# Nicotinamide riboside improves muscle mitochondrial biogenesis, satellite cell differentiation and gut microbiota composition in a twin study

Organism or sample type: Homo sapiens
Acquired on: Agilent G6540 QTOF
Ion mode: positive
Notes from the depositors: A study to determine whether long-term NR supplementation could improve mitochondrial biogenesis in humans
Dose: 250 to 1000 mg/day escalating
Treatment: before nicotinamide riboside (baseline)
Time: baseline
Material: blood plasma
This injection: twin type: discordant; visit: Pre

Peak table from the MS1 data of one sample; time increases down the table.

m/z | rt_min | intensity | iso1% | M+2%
145.985 | 8.56 | 9.2e2 | - | -
203.063 | 8.56 | 5.1e2 | - | -
157.169 | 8.56 | 4.0e2 | - | -
145.076 | 8.57 | 6.8e2 | - | -
316.323 | 8.58 | 6.5e2 | - | -
483.408 | 8.58 | 5.0e2 | - | -
151.035 | 8.59 | 5.2e2 | - | -
540.450 | 8.59 | 4.9e2 | - | -
136.931 | 8.59 | 4.3e2 | - | -
658.511 | 8.60 | 5.1e2 | - | -
199.143 | 8.60 | 4.9e2 | - | -
437.341 | 8.61 | 5.9e2 | - | -
114.064 | 8.61 | 4.5e2 | - | -
358.370 | 8.61 | 4.3e2 | - | -
571.460 | 8.61 | 4.1e2 | - | -
103.050 | 8.63 | 4.6e2 | - | -
112.039 | 8.64 | 4.2e2 | - | -
152.118 | 8.65 | 1.1e3 | - | -
226.159 | 8.65 | 5.1e2 | - | -
239.150 | 8.65 | 4.1e2 | - | -
185.127 | 8.65 | 4.0e2 | - | -
354.338 | 8.66 | 3.9e2 | - | -
199.130 | 8.68 | 5.3e2 | - | -
336.318 | 8.68 | 4.9e2 | - | -
275.932 | 8.68 | 4.1e2 | - | -
394.164 | 8.69 | 7.0e2 | - | -
211.002 | 8.69 | 5.1e2 | - | -
123.055 | 8.70 | 3.8e2 | - | -
384.401 | 8.71 | 8.0e2 | - | -
195.184 | 8.72 | 5.1e2 | - | -
312.363 | 8.74 | 6.5e2 | - | -
437.347 | 8.74 | 5.6e2 | - | -
336.324 | 8.74 | 5.3e2 | - | -
165.112 | 8.74 | 4.7e2 | - | -
125.071 | 8.75 | 4.9e2 | - | -
195.150 | 8.76 | 4.0e2 | - | -
111.091 | 8.77 | 3.9e2 | - | -
584.469 | 8.79 | 5.1e2 | - | -
924.017 | 8.79 | 4.9e2 | - | -
137.071 | 8.79 | 4.5e2 | - | -
413.266 | 8.79 | 4.0e2 | - | -
279.159 | 8.81 | 5.5e2 | - | -
211.087 | 8.81 | 4.9e2 | - | -
157.135 | 8.81 | 4.2e2 | - | -
214.918 | 8.81 | 4.2e2 | - | -
483.408 | 8.82 | 5.6e2 | - | -
226.159 | 8.83 | 6.3e2 | - | -
90.935 | 8.83 | 5.4e2 | - | -
336.319 | 8.83 | 5.0e2 | - | -
675.675 | 8.83 | 4.9e2 | - | -
272.231 | 8.83 | 4.4e2 | - | -
394.166 | 8.84 | 9.7e2 | - | -
437.344 | 8.84 | 8.5e2 | - | -
380.339 | 8.84 | 5.3e2 | - | -
178.123 | 8.84 | 5.0e2 | - | -
527.435 | 8.84 | 4.9e2 | - | -
364.341 | 8.85 | 7.0e2 | - | -
165.111 | 8.85 | 6.4e2 | - | -
225.131 | 8.85 | 5.2e2 | - | -
116.070 | 8.85 | 4.5e2 | - | -
136.931 | 8.85 | 3.8e2 | - | -
208.134 | 8.86 | 6.6e2 | - | -
428.336 | 8.86 | 5.8e2 | - | -
212.144 | 8.87 | 5.9e2 | - | -
255.944 | 8.89 | 5.4e2 | - | -
84.959 | 8.90 | 7.7e2 | - | -
275.934 | 8.91 | 4.3e2 | - | -
244.191 | 8.92 | 1.1e3 | - | -
135.055 | 8.92 | 4.0e2 | - | -
308.294 | 8.93 | 5.0e2 | - | -
600.466 | 8.96 | 4.4e2 | - | -
133.075 | 8.96 | 3.9e2 | - | -
272.236 | 8.96 | 3.8e2 | - | -
512.410 | 8.97 | 5.5e2 | - | -
570.457 | 8.98 | 8.7e2 | - | -
538.537 | 8.98 | 4.2e2 | - | -
147.982 | 8.99 | 4.8e2 | - | -
707.491 | 8.99 | 3.8e2 | - | -
408.365 | 9.00 | 6.8e2 | - | -
312.361 | 9.00 | 4.7e2 | - | -
393.291 | 9.01 | 5.3e2 | - | -
316.321 | 9.01 | 4.4e2 | - | -
340.352 | 9.01 | 4.1e2 | - | -
111.055 | 9.02 | 6.8e2 | - | -
229.198 | 9.02 | 6.6e2 | - | -
195.185 | 9.02 | 4.8e2 | - | -
308.297 | 9.03 | 4.4e2 | - | -
199.131 | 9.04 | 6.9e2 | - | -
358.370 | 9.05 | 4.4e2 | - | -
275.934 | 9.05 | 4.2e2 | - | -
395.362 | 9.06 | 4.0e2 | - | -
137.071 | 9.07 | 5.9e2 | - | -
225.130 | 9.07 | 5.2e2 | - | -
226.181 | 9.07 | 4.4e2 | - | -
358.093 | 9.07 | 3.8e2 | - | -
104.071 | 9.08 | 8.9e2 | - | -
540.446 | 9.08 | 5.9e2 | - | -
157.169 | 9.08 | 3.8e2 | - | -
336.324 | 9.10 | 7.9e2 | - | -
322.286 | 9.10 | 5.2e2 | - | -
166.121 | 9.10 | 4.4e2 | - | -
168.123 | 9.11 | 6.8e2 | - | -
227.174 | 9.12 | 8.0e2 | - | -
223.218 | 9.12 | 4.2e2 | - | -
208.133 | 9.13 | 8.0e2 | - | -
279.160 | 9.13 | 6.4e2 | - | -
279.158 | 9.14 | 6.8e2 | - | -
145.076 | 9.14 | 6.2e2 | - | -
395.168 | 9.14 | 5.1e2 | - | -
123.085 | 9.16 | 8.7e2 | - | -
152.946 | 9.16 | 6.2e2 | - | -
158.154 | 9.17 | 9.9e2 | - | -
239.082 | 9.17 | 5.5e2 | - | -
131.929 | 9.17 | 4.7e2 | - | -
571.459 | 9.18 | 4.2e2 | - | -
111.055 | 9.19 | 5.3e2 | - | -
325.201 | 9.19 | 5.1e2 | - | -
428.336 | 9.19 | 5.0e2 | - | -
408.367 | 9.21 | 6.2e2 | - | -
266.222 | 9.21 | 4.8e2 | - | -
195.187 | 9.21 | 4.5e2 | - | -
212.141 | 9.23 | 4.2e2 | - | -
377.323 | 9.23 | 3.9e2 | - | -
172.956 | 9.24 | 5.4e2 | - | -
136.931 | 9.24 | 4.8e2 | - | -
226.181 | 9.25 | 5.2e2 | - | -
316.320 | 9.26 | 5.4e2 | - | -
512.415 | 9.27 | 6.2e2 | - | -
226.159 | 9.27 | 5.3e2 | - | -
225.130 | 9.27 | 5.1e2 | - | -
193.930 | 9.27 | 4.9e2 | - | -
468.388 | 9.28 | 6.3e2 | - | -
275.930 | 9.30 | 4.1e2 | - | -
413.263 | 9.31 | 4.9e2 | - | -
279.161 | 9.32 | 5.0e2 | - | -
137.072 | 9.32 | 4.3e2 | - | -
424.363 | 9.33 | 6.5e2 | - | -
123.087 | 9.33 | 5.1e2 | - | -
275.935 | 9.34 | 4.1e2 | - | -
245.194 | 9.34 | 4.1e2 | - | -
235.095 | 9.35 | 5.7e2 | - | -
336.321 | 9.35 | 5.4e2 | - | -
429.402 | 9.36 | 4.3e2 | - | -
435.321 | 9.37 | 1.1e3 | - | -
177.956 | 9.37 | 4.6e2 | - | -
322.285 | 9.37 | 3.9e2 | - | -
152.118 | 9.38 | 1.3e3 | - | -
84.959 | 9.38 | 3.9e2 | - | -
570.459 | 9.39 | 5.8e2 | - | -
364.339 | 9.39 | 4.7e2 | - | -
527.434 | 9.39 | 4.1e2 | - | -
114.091 | 9.39 | 3.9e2 | - | -
239.081 | 9.40 | 4.3e2 | - | -
439.382 | 9.40 | 3.9e2 | - | -
350.327 | 9.41 | 6.7e2 | - | -
165.112 | 9.41 | 6.7e2 | - | -
658.511 | 9.41 | 4.0e2 | - | -
369.384 | 9.41 | 4.0e2 | - | -
212.145 | 9.42 | 6.1e2 | - | -
251.185 | 9.42 | 3.9e2 | - | -
385.349 | 9.42 | 3.9e2 | - | -
408.369 | 9.43 | 4.8e2 | - | -
358.093 | 9.43 | 3.9e2 | - | -
600.467 | 9.44 | 6.8e2 | - | -
570.454 | 9.44 | 6.5e2 | - | -
199.134 | 9.44 | 5.3e2 | - | -
273.254 | 9.44 | 5.3e2 | - | -
243.287 | 9.44 | 4.9e2 | - | -
288.290 | 9.46 | 1.5e3 | - | -
90.935 | 9.46 | 5.4e2 | - | -
279.159 | 9.47 | 6.2e2 | - | -
340.348 | 9.47 | 5.4e2 | - | -
419.316 | 9.47 | 5.0e2 | - | -
226.160 | 9.48 | 8.0e2 | - | -
483.409 | 9.48 | 3.8e2 | - | -
181.169 | 9.49 | 3.9e2 | - | -
203.064 | 9.50 | 5.2e2 | - | -
124.039 | 9.50 | 4.0e2 | - | -
358.370 | 9.50 | 4.0e2 | - | -
218.983 | 9.52 | 6.3e2 | - | -
413.267 | 9.52 | 5.4e2 | - | -
565.565 | 9.52 | 3.9e2 | - | -
150.113 | 9.54 | 4.7e2 | - | -
336.320 | 9.56 | 4.9e2 | - | -
145.985 | 9.57 | 6.1e2 | - | -
382.378 | 9.58 | 1.4e3 | - | -
145.076 | 9.58 | 6.9e2 | - | -
316.322 | 9.58 | 6.9e2 | - | -
142.097 | 9.59 | 6.5e2 | - | -
600.470 | 9.59 | 4.6e2 | - | -
395.359 | 9.59 | 4.0e2 | - | -
123.055 | 9.60 | 5.8e2 | - | -
142.946 | 9.61 | 4.0e2 | - | -
211.168 | 9.61 | 3.9e2 | - | -
272.232 | 9.62 | 5.4e2 | - | -
310.313 | 9.62 | 5.2e2 | - | -
384.402 | 9.63 | 7.5e2 | - | -
199.134 | 9.63 | 5.0e2 | - | -
177.957 | 9.64 | 5.8e2 | - | -
214.253 | 9.64 | 3.8e2 | - | -
